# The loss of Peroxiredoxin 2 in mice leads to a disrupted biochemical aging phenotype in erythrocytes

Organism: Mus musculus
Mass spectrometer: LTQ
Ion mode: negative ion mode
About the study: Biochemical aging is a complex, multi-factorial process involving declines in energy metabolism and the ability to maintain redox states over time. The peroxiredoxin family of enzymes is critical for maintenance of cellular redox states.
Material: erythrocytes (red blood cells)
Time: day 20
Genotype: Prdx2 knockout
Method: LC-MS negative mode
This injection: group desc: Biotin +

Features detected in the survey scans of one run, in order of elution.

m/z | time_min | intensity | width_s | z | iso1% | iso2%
372.8 | 6.98 | 2.5e3 | 15 | - | - | -
273.0 | 6.98 | 1.3e3 | 24 | - | - | -
302.2 | 6.99 | 1.4e3 | 2 | - | - | -
261.2 | 6.99 | 1.3e3 | 4 | - | - | -
350.5 | 6.99 | 1.5e3 | 1 | - | - | -
338.8 | 7.02 | 1.5e3 | 2 | - | - | -
328.4 | 7.02 | 1.4e3 | 8 | - | - | -
372.0 | 7.03 | 1.4e3 | 7 | - | - | -
332.8 | 7.05 | 1.9e3 | 2 | - | - | -
132.2 | 7.07 | 9.8e3 | 2 | - | - | -
300.3 | 7.07 | 2.6e3 | 4 | - | - | -
221.1 | 7.07 | 2.2e3 | 7 | - | - | -
285.3 | 7.07 | 1.8e3 | 20 | - | - | -
280.3 | 7.07 | 1.6e3 | 4 | - | - | -
288.1 | 7.07 | 1.3e3 | 5 | - | - | -
333.6 | 7.07 | 1.3e3 | 4 | - | - | -
287.3 | 7.08 | 1.4e3 | 5 | - | - | -
250.4 | 7.11 | 1.8e3 | 7 | - | - | -
348.6 | 7.11 | 1.3e3 | 3 | - | - | -
329.7 | 7.15 | 1.7e3 | 4 | - | - | -
363.6 | 7.16 | 2.4e3 | 5 | - | - | -
350.5 | 7.16 | 1.5e3 | 4 | - | - | -
351.4 | 7.17 | 1.9e3 | 6 | - | - | -
156.3 | 7.18 | 3.6e3 | 9 | - | - | -
222.6 | 7.21 | 2.0e3 | 3 | - | - | -
363.1 | 7.23 | 2.0e3 | 6 | - | - | -
326.9 | 7.24 | 1.3e3 | 7 | - | - | -
330.9 | 7.25 | 1.3e3 | 6 | - | - | -
295.2 | 7.27 | 1.4e3 | 10 | - | - | -
222.2 | 7.29 | 1.3e3 | 13 | - | - | -
294.9 | 7.30 | 1.6e3 | 4 | - | - | -
156.4 | 7.33 | 2.6e3 | 4 | - | - | -
348.4 | 7.33 | 1.4e3 | 3 | - | - | -
202.2 | 7.35 | 1.9e3 | 6 | - | - | -
258.3 | 7.35 | 1.4e3 | 10 | - | - | -
350.8 | 7.36 | 1.5e3 | 9 | - | - | -
272.9 | 7.37 | 1.4e3 | 4 | - | - | -
314.5 | 7.39 | 1.4e3 | 12 | - | - | -
222.5 | 7.41 | 2.8e3 | 7 | - | - | -
295.0 | 7.42 | 1.5e3 | 5 | - | - | -
